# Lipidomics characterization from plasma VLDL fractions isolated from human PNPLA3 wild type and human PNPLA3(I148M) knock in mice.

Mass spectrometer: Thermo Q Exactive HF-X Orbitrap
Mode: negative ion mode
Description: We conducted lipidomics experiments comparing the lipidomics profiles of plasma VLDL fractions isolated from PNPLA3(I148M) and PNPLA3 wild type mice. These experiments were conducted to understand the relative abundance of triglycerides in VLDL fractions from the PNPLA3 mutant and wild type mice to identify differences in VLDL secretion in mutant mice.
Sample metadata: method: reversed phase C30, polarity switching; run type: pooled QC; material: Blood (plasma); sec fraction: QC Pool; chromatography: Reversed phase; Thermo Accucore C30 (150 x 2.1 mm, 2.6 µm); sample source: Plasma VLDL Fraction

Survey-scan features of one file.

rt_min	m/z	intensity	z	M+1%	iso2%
16.01	248.954	4.1e5	-	-	-
16.07	248.993	4.4e5	-	-	-
16.10	248.905	5.5e5	-	-	-
16.13	248.945	3.3e5	-	-	-
16.14	248.958	9.5e5	-	-	-
16.14	212.911	6.5e5	-	-	-
16.14	346.872	3.7e5	-	-	-
16.17	249.046	8.5e5	-	-	-
16.19	239.060	1.5e6	-	-	-
16.19	223.028	1.0e6	-	-	-
16.19	313.079	9.8e5	1	21	16
16.19	829.646	3.2e5	1	48	20
16.20	426.968	1.0e6	1	9	-
16.23	249.041	6.6e5	-	-	-
16.24	248.993	4.6e5	-	-	-
16.26	249.049	6.6e5	-	-	-
16.27	346.872	5.0e5	-	-	-
16.27	348.870	4.2e5	-	-	-
16.27	249.002	3.2e5	-	-	-
16.32	248.940	3.5e5	-	-	-
16.51	248.968	2.3e6	-	-	-
16.51	346.872	5.1e5	-	-	-
16.53	348.870	3.2e5	-	-	-
16.56	249.045	9.0e5	-	-	-
16.59	248.905	6.0e5	-	-	-
16.65	249.041	5.4e5	-	-	-
16.69	248.901	8.4e5	-	-	-
16.80	239.060	7.8e5	-	-	-
16.80	223.028	6.0e5	-	-	-
16.80	313.079	3.2e5	-	-	-
16.81	249.049	7.4e5	-	-	-
16.82	346.872	3.8e5	-	-	-
16.93	248.954	4.1e5	-	-	-
16.96	346.872	4.7e5	-	-	-
16.97	426.968	1.5e6	-	-	-
16.99	248.898	7.8e5	-	-	-
17.00	248.958	8.3e5	-	-	-
17.01	857.677	4.0e6	1	53	15
17.03	249.049	6.3e5	-	-	-
17.03	925.665	2.9e5	1	58	-
17.06	248.993	5.0e5	-	-	-
17.13	713.622	6.2e5	1	59	17
17.13	781.607	4.6e5	1	47	13
17.13	248.953	4.1e5	-	-	-
17.15	346.872	3.2e5	-	-	-
17.18	780.593	3.9e5	-	-	-
17.21	854.674	3.0e5	1	54	-
17.25	831.662	1.5e6	1	58	17
17.28	248.905	5.4e5	-	-	-
17.28	248.897	5.3e5	-	-	-
17.30	239.060	5.4e5	-	-	-
17.30	223.028	3.2e5	-	-	-
17.54	248.968	2.9e6	-	-	-
17.58	249.044	9.1e5	-	-	-
17.58	248.898	6.6e5	-	-	-
17.62	242.944	6.3e5	-	-	-
17.64	226.966	3.1e5	-	-	-
17.65	248.905	6.3e5	-	-	-
17.68	248.901	9.2e5	-	-	-
17.68	249.002	3.3e5	-	-	-
17.70	248.941	3.8e5	-	-	-
17.70	239.059	3.4e5	-	-	-
17.77	249.041	5.5e5	-	-	-
17.79	248.967	2.9e6	-	-	-
17.84	845.677	3.9e5	1	52	15
17.96	248.903	8.1e5	-	-	-
17.96	1011.872	4.6e5	1	70	-
17.99	346.872	3.9e5	-	-	-
18.01	692.621	3.1e5	1	42	-
18.02	248.997	3.5e5	-	-	-
18.08	346.872	4.3e5	-	-	-
18.10	248.945	3.5e5	-	-	-
18.10	239.059	3.3e5	-	-	-
18.13	248.900	1.0e6	-	-	-
18.13	481.463	3.1e5	-	-	-
18.14	248.953	4.5e5	-	-	-
18.14	249.005	3.8e5	-	-	-
18.16	248.896	4.2e5	-	-	-
18.19	666.606	3.3e5	1	50	-
18.22	249.049	7.0e5	-	-	-
18.23	346.872	3.3e5	-	-	-
18.38	859.693	8.5e5	1	48	-
18.41	249.049	6.5e5	-	-	-
18.50	1011.873	9.0e5	1	65	27
18.54	249.002	3.1e5	-	-	-
18.55	248.905	7.5e5	-	-	-
18.60	249.041	4.8e5	-	-	-
18.61	504.900	3.1e5	-	-	-
18.63	426.968	2.1e6	1	10	4
18.63	249.046	9.7e5	-	-	-
18.63	346.872	4.0e5	-	-	-
18.63	348.870	3.7e5	-	-	-
18.79	248.901	9.5e5	-	-	-
18.79	248.953	4.9e5	-	-	-
18.80	248.896	5.0e5	-	-	-
18.92	248.958	8.1e5	-	-	-
18.95	248.941	3.9e5	-	-	-
18.97	249.046	9.5e5	-	-	-
19.01	249.050	6.1e5	-	-	-
19.07	248.904	6.4e5	-	-	-
19.11	694.637	3.6e5	1	49	-
19.25	248.958	7.7e5	-	-	-
19.35	249.042	6.4e5	-	-	-
19.50	248.902	8.6e5	-	-	-
19.65	249.006	3.8e5	-	-	-
19.70	249.049	6.7e5	-	-	-
19.73	249.042	6.9e5	-	-	-
19.78	248.945	3.3e5	-	-	-
19.92	248.968	3.0e6	-	-	-
19.96	249.043	7.6e5	-	-	-
20.03	249.046	8.0e5	-	-	-
20.06	248.902	8.7e5	-	-	-
20.08	248.897	5.6e5	-	-	-
20.16	249.048	7.8e5	-	-	-
20.22	249.006	3.1e5	-	-	-
20.27	249.045	9.0e5	-	-	-
20.27	248.906	3.5e5	-	-	-
20.31	249.041	4.0e5	-	-	-
20.44	248.905	5.5e5	-	-	-
20.47	267.068	3.0e5	-	-	-
20.51	249.049	6.2e5	-	-	-
20.66	248.901	8.9e5	-	-	-
20.72	248.905	5.2e5	-	-	-
20.75	248.997	3.2e5	-	-	-
20.77	344.979	6.4e5	-	-	-
20.78	249.002	3.8e5	-	-	-
20.84	248.898	6.6e5	-	-	-
20.88	504.900	3.2e5	1	21	-
20.90	249.048	7.4e5	-	-	-
20.98	249.007	3.4e5	-	-	-
21.04	248.897	5.9e5	-	-	-
21.14	248.939	3.5e5	-	-	-
21.16	249.042	7.9e5	-	-	-
21.17	248.901	9.4e5	-	-	-
21.25	248.896	4.2e5	-	-	-
21.25	502.903	2.9e5	-	-	-
21.26	520.911	2.0e6	1	12	-
21.26	249.006	3.7e5	-	-	-
21.26	353.955	3.0e5	-	-	-
21.29	770.962	2.9e5	-	-	-
21.39	248.941	3.3e5	-	-	-
21.41	249.044	9.0e5	-	-	-
21.41	248.905	6.0e5	-	-	-
21.42	257.939	4.0e5	-	-	-
21.51	249.003	3.7e5	-	-	-
21.69	248.901	9.3e5	-	-	-
21.72	248.967	3.5e6	-	-	-
21.73	249.048	8.0e5	-	-	-
21.75	427.971	3.6e5	-	-	-
21.75	249.002	3.2e5	-	-	-
21.76	248.941	3.3e5	-	-	-
21.82	249.006	3.7e5	-	-	-
21.94	249.003	3.3e5	-	-	-
21.95	222.969	3.4e5	-	-	-
21.97	383.080	1.4e6	1	9	-
21.97	267.068	5.4e5	-	-	-
21.97	357.065	5.2e5	-	-	-
21.97	306.919	5.0e5	-	-	-
21.97	353.955	4.4e5	-	-	-
21.97	238.932	3.9e5	-	-	-
21.97	248.997	3.6e5	-	-	-
21.97	299.098	3.6e5	-	-	-
21.98	316.948	1.4e6	-	-	-
21.98	452.923	7.4e5	-	-	-
21.98	331.973	5.8e5	-	-	-
21.98	251.091	4.5e5	-	-	-
21.98	374.907	3.3e5	-	-	-
22.00	249.964	1.3e6	1	24	-
22.00	263.985	5.8e5	-	-	-
22.00	330.112	3.5e5	1	28	-
22.00	346.997	3.1e5	-	-	-
22.01	249.046	9.9e5	-	-	-
22.01	359.108	3.9e5	-	-	-
22.04	248.993	5.5e5	-	-	-
22.04	249.006	4.3e5	-	-	-
22.21	248.941	3.3e5	-	-	-
22.23	426.968	3.7e6	-	-	-
22.24	249.002	3.4e5	-	-	-
22.32	249.049	8.9e5	-	-	-
22.32	293.176	5.6e5	-	-	-
22.32	249.007	3.7e5	-	-	-
22.33	384.936	3.3e6	1	7	-
22.33	280.940	2.5e6	-	-	-
22.33	248.899	1.1e6	-	-	-
22.33	330.112	3.7e5	-	-	-
22.33	442.895	3.0e5	-	-	-
22.35	248.967	4.7e6	-	-	-
22.35	312.043	2.3e6	1	9	-
22.35	316.948	1.5e6	-	-	-
22.35	265.071	1.4e6	1	10	-
22.35	249.964	1.2e6	1	20	-
22.35	226.978	9.0e5	-	-	-
22.35	353.955	4.4e5	-	-	-
22.35	374.907	3.3e5	-	-	-
22.36	452.923	7.2e5	-	-	-
22.36	331.973	4.7e5	-	-	-
22.36	306.919	3.9e5	-	-	-
22.36	238.932	2.9e5	-	-	-
22.39	249.006	4.4e5	-	-	-
22.40	248.905	8.8e5	-	-	-
22.48	248.902	9.9e5	-	-	-
22.49	249.040	4.1e5	-	-	-
22.51	249.048	8.3e5	-	-	-
22.56	249.042	8.1e5	-	-	-
22.58	426.968	3.8e6	1	11	-
22.68	639.593	3.1e5	-	-	-
22.74	688.958	3.4e5	-	-	-
22.75	248.988	1.5e6	-	-	-
22.77	588.898	4.4e5	-	-	-
22.77	481.463	3.7e5	-	-	-
22.77	453.432	3.2e5	-	-	-
22.77	495.479	3.2e5	-	-	-
22.77	509.494	2.9e5	1	44	-
22.78	248.962	1.7e7	1	7	2
22.78	315.093	5.6e6	1	10	4
22.78	229.094	1.9e6	-	-	-
22.78	729.617	1.7e6	1	53	13
22.78	275.100	1.1e6	1	11	-
22.78	306.919	7.1e5	-	-	-
22.78	247.105	7.1e5	-	-	-
22.78	343.124	4.8e5	-	-	-
22.78	374.907	4.4e5	-	-	-
22.78	467.448	4.2e5	-	-	-
22.78	238.932	3.9e5	-	-	-
22.78	333.939	3.0e5	-	-	-
22.78	510.882	2.9e5	-	-	-
22.80	357.103	2.7e7	1	11	2
22.80	243.110	4.5e6	1	10	-
22.80	286.066	3.2e6	1	8	-
22.80	279.087	2.9e6	1	10	32
22.80	745.612	2.3e6	1	51	-
22.80	316.948	2.1e6	-	-	-
22.80	343.087	2.0e6	1	9	-
22.80	289.116	2.0e6	-	-	-
22.80	263.985	8.9e5	-	-	-
22.80	371.119	7.7e5	-	-	-
22.80	331.973	7.1e5	-	-	-
22.80	330.112	6.1e5	1	24	-
22.80	251.092	5.5e5	-	-	-
22.80	267.068	5.4e5	-	-	-
22.80	372.114	4.3e5	-	-	-
22.80	272.051	3.6e5	-	-	-
22.80	355.087	3.3e5	-	-	-
22.80	399.960	3.2e5	-	-	-
22.80	378.919	3.2e5	-	-	-
22.80	369.103	3.1e5	-	-	-
22.80	287.099	3.0e5	-	-	-
22.80	264.934	3.0e5	-	-	-
22.81	452.923	1.2e6	-	-	-
22.81	306.106	1.0e6	-	-	-
22.81	353.955	5.7e5	-	-	-
22.81	299.098	3.9e5	-	-	-
22.81	244.055	3.9e5	-	-	-
22.81	442.895	3.5e5	-	-	-
22.81	1027.867	3.3e5	1	72	-
22.81	346.998	3.3e5	-	-	-
22.81	439.416	3.0e5	1	39	-
22.84	248.897	7.7e5	-	-	-
22.84	725.643	5.3e5	1	55	-
22.84	747.618	4.1e5	-	-	-
22.86	248.944	3.2e5	-	-	-
22.87	248.997	3.5e5	-	-	-
22.91	427.971	4.3e5	-	-	-
22.93	249.041	4.5e5	-	-	-
22.97	426.968	3.9e6	-	-	-
23.02	248.967	3.7e6	-	-	-
23.05	248.941	3.8e5	-	-	-
23.16	249.004	3.4e5	-	-	-
23.22	248.939	3.2e5	-	-	-
23.25	249.041	6.7e5	-	-	-
23.27	249.049	6.0e5	-	-	-
23.30	249.004	3.4e5	-	-	-
23.31	528.470	3.6e5	-	-	-
23.44	249.004	3.3e5	-	-	-
23.49	249.049	7.2e5	-	-	-
23.52	499.436	6.3e5	-	-	-
23.52	583.530	5.0e5	1	47	-
23.52	280.983	4.3e5	-	-	-
23.52	611.561	4.2e5	-	-	-
23.60	248.944	3.3e5	-	-	-
23.68	249.049	7.1e5	-	-	-
23.72	248.897	6.6e5	-	-	-
23.78	249.041	6.1e5	-	-	-
23.81	249.005	3.4e5	-	-	-
23.90	248.940	3.8e5	-	-	-
24.04	248.905	5.6e5	-	-	-
24.09	813.599	3.1e5	1	57	-
24.10	249.041	6.6e5	-	-	-
24.20	248.997	3.0e5	-	-	-
24.41	248.968	3.3e6	-	-	-
24.58	248.940	3.2e5	-	-	-
24.60	230.047	6.3e5	-	-	-
24.61	248.898	7.6e5	-	-	-
24.65	249.002	3.0e5	-	-	-
24.67	248.953	3.7e5	-	-	-
24.68	248.905	5.6e5	-	-	-
24.71	248.942	3.1e5	-	-	-
24.79	527.467	9.5e5	-	-	-
24.86	555.498	6.8e5	-	-	-
24.95	248.949	3.6e5	-	-	-
25.02	556.501	3.1e5	-	-	-
25.03	248.901	9.1e5	-	-	-
25.06	249.042	8.0e5	-	-	-
25.14	248.968	2.9e6	-	-	-
25.15	229.044	9.0e6	-	-	-
25.15	248.993	5.2e5	-	-	-
25.17	248.904	8.0e5	-	-	-
25.21	248.997	3.3e5	-	-	-
25.30	248.945	3.0e5	-	-	-
25.31	343.124	4.5e5	-	-	-
25.33	299.098	5.9e5	1	16	-
25.33	287.099	3.1e5	-	-	-
25.34	329.108	9.5e6	1	11	1
25.34	215.115	4.5e6	1	9	-
25.34	261.121	3.2e6	1	10	-
25.34	588.899	5.1e5	-	-	-
25.34	231.110	4.1e5	-	-	-
25.36	316.948	2.6e6	1	5	-
25.36	452.923	9.2e5	1	8	-
25.36	427.156	8.7e5	1	18	-
25.36	313.163	5.0e5	-	-	-
25.36	367.135	5.0e5	-	-	-
25.36	201.099	4.6e5	-	-	-
25.36	299.919	3.7e5	-	-	-
25.36	378.919	3.5e5	-	-	-
25.36	656.886	3.2e5	-	-	-
25.36	386.130	3.0e5	-	-	-
25.36	371.902	3.0e5	-	-	-
25.37	359.169	4.3e5	-	-	-
25.37	375.164	3.3e5	-	-	-
25.37	415.157	3.1e5	-	-	-
25.38	343.174	7.2e5	-	-	-
25.38	389.180	5.4e5	1	12	-
25.38	310.931	5.1e5	-	-	-
25.38	362.941	4.4e5	1	18	-
25.38	227.028	4.4e5	-	-	-
25.40	226.966	1.2e6	1	13	16
25.40	242.944	1.0e6	-	-	-
25.40	457.167	6.8e5	1	16	-
25.40	294.954	6.4e5	1	22	15
25.41	362.876	3.9e5	1	28	-
25.43	254.991	5.8e5	-	-	-
25.46	248.898	4.3e5	-	-	-
25.47	248.958	4.5e5	-	-	-
25.49	257.939	3.3e5	-	-	-
25.52	471.943	3.5e5	-	-	-
25.55	500.785	5.1e5	-	-	-
25.55	557.834	4.1e5	-	-	-
25.64	235.926	8.1e6	1	4	2
25.64	231.932	3.4e6	-	-	-
25.64	225.897	2.0e6	-	-	-
25.64	352.854	1.3e6	-	-	-
25.64	215.868	1.1e6	-	-	-
25.64	239.949	7.5e5	-	-	-
25.64	217.865	7.0e5	-	-	-
25.64	227.894	6.6e5	-	-	-
25.64	469.782	6.6e5	-	-	-
25.64	233.931	6.2e5	-	-	-
25.64	660.710	6.2e5	-	-	-
25.64	348.860	5.4e5	-	-	-
25.64	207.931	5.3e5	-	-	-
25.64	303.914	4.6e5	-	-	-
25.64	539.788	4.3e5	-	-	-
25.64	293.885	3.7e5	-	-	-
25.64	232.931	3.7e5	1	11	-
25.64	317.966	3.4e5	-	-	-
25.64	390.871	2.9e5	-	-	-
25.75	225.897	5.5e5	-	-	-
25.79	304.914	4.4e5	1	8	-
26.54	248.967	7.9e5	-	-	-
26.90	352.854	3.2e5	-	-	-
26.97	248.968	7.4e5	-	-	-
27.59	248.898	3.1e5	-	-	-
27.68	249.045	3.8e5	-	-	-
27.77	248.901	3.7e5	-	-	-
27.89	249.045	3.8e5	-	-	-
27.94	248.968	1.2e6	-	-	-
28.00	248.902	4.1e5	-	-	-
28.15	249.048	3.7e5	-	-	-
28.38	249.045	4.1e5	-	-	-
28.54	249.042	3.4e5	-	-	-
28.58	235.926	7.2e6	1	5	2
28.58	231.932	2.3e6	-	-	-
28.58	207.931	6.5e5	-	-	-
28.58	233.931	4.9e5	-	-	-
28.73	248.903	4.5e5	-	-	-
28.73	249.041	3.2e5	-	-	-
28.79	249.045	4.6e5	-	-	-
28.85	248.898	3.9e5	-	-	-
